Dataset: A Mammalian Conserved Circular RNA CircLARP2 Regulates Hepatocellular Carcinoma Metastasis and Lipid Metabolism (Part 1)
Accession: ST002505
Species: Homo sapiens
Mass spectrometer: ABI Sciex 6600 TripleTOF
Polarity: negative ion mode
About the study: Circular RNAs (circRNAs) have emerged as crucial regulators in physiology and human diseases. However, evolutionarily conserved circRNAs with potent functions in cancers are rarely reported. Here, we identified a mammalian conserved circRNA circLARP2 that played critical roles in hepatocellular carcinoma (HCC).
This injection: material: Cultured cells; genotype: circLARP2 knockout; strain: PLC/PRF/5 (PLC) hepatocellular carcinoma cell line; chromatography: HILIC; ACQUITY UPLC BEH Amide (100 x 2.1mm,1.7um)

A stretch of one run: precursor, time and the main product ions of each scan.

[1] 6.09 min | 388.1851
246.980 333
243.131 333
218.000 333
217.990 333
211.124 333
204.908 333
172.106 333
145.065 333
145.054 333
144.076 333
131.044 333
128.033 333
127.058 666
118.050 333
113.031 333
104.031 999
100.045 333
88.036 333
74.027 333
44.995 333

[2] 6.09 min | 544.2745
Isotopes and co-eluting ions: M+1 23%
540.321 96
501.255 64
501.230 64
500.255 999
498.675 64
300.164 160

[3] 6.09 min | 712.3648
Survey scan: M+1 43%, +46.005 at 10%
712.362 999
669.352 119
669.323 238
668.313 593
668.280 119
544.280 477
501.233 119
500.277 119
500.252 477
418.179 238
344.039 119
300.157 119

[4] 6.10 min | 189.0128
104.036 89
83.023 59
74.025 59
61.988 999
59.984 59

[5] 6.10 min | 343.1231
202.042 500
198.091 250
191.090 250
189.058 250
184.077 250
175.072 999
171.075 250
155.066 250
155.043 250
154.065 250
151.093 500
145.065 500
145.054 250
134.076 250
131.047 749
127.088 250
127.050 500
118.052 500
114.053 250
113.072 250
87.054 500
74.025 749

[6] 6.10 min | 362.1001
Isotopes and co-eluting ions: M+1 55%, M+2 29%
184.056 135
175.074 999
164.037 135
151.091 135
145.065 538
131.042 672
118.049 135
113.039 135
107.017 403
87.056 813
74.023 269
59.010 135

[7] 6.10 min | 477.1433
392.175 113
256.128 56
200.048 56
171.079 999
127.084 113
101.023 85
100.042 113

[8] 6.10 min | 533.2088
414.155 116
393.155 58
392.164 999
294.114 58
191.065 58
171.081 233
101.023 58

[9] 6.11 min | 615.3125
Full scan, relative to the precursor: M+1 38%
615.305 999
572.299 140
572.262 28
571.315 111
571.285 349
571.238 28
482.236 56
392.184 28
392.167 84
392.148 28
371.199 28
300.160 28
200.048 28
171.073 56
119.034 28

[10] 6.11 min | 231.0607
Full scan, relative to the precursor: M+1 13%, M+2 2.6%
130.031 81
104.038 999
100.021 246
74.025 958
72.026 54
43.003 54

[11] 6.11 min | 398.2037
224.144 500
195.049 999
186.130 500
186.117 500
185.093 500
184.108 999
164.031 500
159.072 500
131.046 500
118.053 500
114.056 500
88.037 999
87.059 500
74.023 500

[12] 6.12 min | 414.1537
384.183 333
294.107 333
202.084 666
197.054 333
195.059 333
195.049 666
193.053 333
186.123 666
184.112 333
172.073 666
171.081 999
167.040 333
131.046 333
128.033 333
100.044 333
88.042 666
72.995 666

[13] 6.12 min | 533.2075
414.132 226
392.164 999
294.104 226
171.070 226
113.025 113

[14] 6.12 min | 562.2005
562.206 131
392.150 131
281.087 131
161.049 999
149.041 392
131.044 261
131.033 392
118.049 523
113.022 523
89.019 131
85.032 131

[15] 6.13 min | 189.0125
101.982 48
82.974 143
74.027 143
61.991 999
59.983 48
59.018 48

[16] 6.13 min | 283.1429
176.970 129
151.099 999
122.070 129
118.049 129
107.049 129
104.034 387
74.022 129
61.990 258
61.985 258

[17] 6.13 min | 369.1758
359.130 500
325.137 500
281.151 500
272.084 500
211.079 500
188.938 999
171.072 500
153.069 999
114.053 500
113.067 500
99.004 500

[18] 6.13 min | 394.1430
245.083 333
209.049 333
195.053 333
173.096 333
173.077 666
172.088 333
172.080 666
171.074 999
134.045 333
128.090 333
104.032 333
89.022 333
59.013 333

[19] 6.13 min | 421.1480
394.165 999
148.026 999
119.031 999
118.049 999
89.023 999
78.917 999

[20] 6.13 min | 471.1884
234.048 999
195.044 999
113.024 999
104.034 999

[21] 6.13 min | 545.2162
545.209 666
501.281 666
501.243 666
471.268 333
440.158 333
418.180 666
401.015 333
392.173 333
385.065 333
381.061 333
301.071 333
299.063 333
203.120 666
203.098 999
195.053 333
195.042 333
175.074 999
131.042 333
98.025 333

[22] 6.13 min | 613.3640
613.362 999
569.352 133
569.211 133
314.179 133
229.064 133
203.104 133
203.088 133

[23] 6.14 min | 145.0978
127.050 250
84.048 500
82.035 250
74.025 250
59.012 250
56.992 250
41.999 999

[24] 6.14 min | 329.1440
192.979 500
154.026 500
145.100 999
145.063 500
141.020 500
139.087 500
131.044 500
118.052 999
114.059 999
100.044 500
87.055 500
85.036 500
78.958 999
74.024 500
59.016 500

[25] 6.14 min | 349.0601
319.087 500
213.037 500
204.910 500
195.049 999
188.950 500
181.045 500
177.039 999
154.061 500
129.016 500
118.044 500
113.027 500
104.038 500
71.014 500

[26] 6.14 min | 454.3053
454.311 999
436.167 500
349.087 500
300.077 500
283.967 500
223.144 500
205.045 500
195.051 500
118.052 999
116.068 500
104.035 999
104.031 999
74.021 500

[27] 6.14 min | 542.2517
525.275 500
468.235 500
372.190 999
315.021 500
240.134 500
188.101 500
170.024 500
104.035 500

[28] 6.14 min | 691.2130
691.213 999
529.150 87
349.090 87
205.051 87
200.054 87
187.036 87

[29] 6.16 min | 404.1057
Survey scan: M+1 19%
321.053 55
287.094 55
230.075 55
183.074 110
119.032 83
100.038 55
89.027 55
61.988 999
59.010 55

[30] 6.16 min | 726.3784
726.371 999
708.378 26
639.334 26
621.332 26
487.170 26
404.178 26
183.070 26
165.066 26
61.988 52
